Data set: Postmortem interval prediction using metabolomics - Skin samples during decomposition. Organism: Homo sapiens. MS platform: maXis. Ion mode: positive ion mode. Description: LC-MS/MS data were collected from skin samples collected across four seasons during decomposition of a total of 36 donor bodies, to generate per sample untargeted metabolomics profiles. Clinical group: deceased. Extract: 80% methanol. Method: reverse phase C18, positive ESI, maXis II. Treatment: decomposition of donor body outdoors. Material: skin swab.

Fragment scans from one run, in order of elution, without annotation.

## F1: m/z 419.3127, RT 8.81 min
mass/charge;Relative
119.083;25
127.142;33
135.109;30
147.113;23
149.020;100
150.028;25
275.184;17
279.233;17
294.175;24
399.348;29
400.334;18
402.316;17
417.244;22
417.317;66

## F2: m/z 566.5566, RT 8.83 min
mass/charge;Relative
236.244;9
252.276;13
253.268;10
264.214;10
264.272;100
265.262;28
266.227;9
282.276;31
284.266;10
322.350;8
548.538;90
549.448;8
549.552;36
563.436;14

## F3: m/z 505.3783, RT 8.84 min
mass/charge;Relative
91.050;12
95.054;11
125.051;13
125.139;12
149.130;10
166.118;12
171.151;15
179.151;12
199.175;15
313.263;11
427.351;21
468.400;10
503.368;29
505.379;100

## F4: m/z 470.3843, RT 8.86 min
mass/charge;Relative
111.100;5
253.192;6
257.218;6
303.309;6
393.337;6
411.353;26
412.341;7
412.372;6
429.298;15
429.368;100
430.346;16
430.379;34
431.390;6
447.395;10

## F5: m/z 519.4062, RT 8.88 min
mass/charge;Relative
125.055;21
171.142;19
213.197;16
235.107;15
235.134;100
236.139;14
253.051;17
261.152;22
271.223;16
295.202;16
503.455;19
504.470;18
517.360;22
519.404;68

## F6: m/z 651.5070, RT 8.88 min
mass/charge;Relative
185.151;17
235.084;23
236.975;18
285.154;15
298.206;20
309.171;15
337.109;100
338.109;26
371.208;17
407.353;19
417.335;15
501.325;17
648.463;26
649.493;67

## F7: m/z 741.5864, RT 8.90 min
mass/charge;Relative
117.091;7
118.083;7
163.113;8
215.087;7
327.065;7
329.191;6
429.373;7
488.174;7
489.259;7
496.281;7
703.542;6
738.652;7
739.564;30
741.580;100

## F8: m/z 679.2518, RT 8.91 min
mass/charge;Relative
337.098;100
365.139;82
366.139;31
383.144;58
439.152;29
439.207;33
496.236;33
551.326;57
552.321;35
607.385;31
663.376;45
663.461;96
677.461;72
677.534;33

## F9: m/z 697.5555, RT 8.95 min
mass/charge;Relative
97.068;9
99.077;8
117.088;13
233.173;8
331.214;8
354.244;9
389.228;8
409.276;9
467.373;9
498.269;8
525.330;11
678.602;9
695.516;41
697.564;100

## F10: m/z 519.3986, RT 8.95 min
mass/charge;Relative
98.059;22
173.105;30
235.092;17
235.131;100
236.123;36
237.152;19
255.125;20
255.174;22
263.116;21
267.179;18
383.257;17
435.346;22
517.354;30
517.390;18

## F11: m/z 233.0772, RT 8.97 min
mass/charge;Relative
233.034;12
233.074;100
233.121;10

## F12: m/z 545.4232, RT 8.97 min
mass/charge;Relative
109.062;8
161.115;10
179.966;7
193.137;7
195.098;8
261.148;100
262.137;13
269.187;6
275.139;8
289.177;14
369.278;8
383.327;28
384.339;13
403.296;6
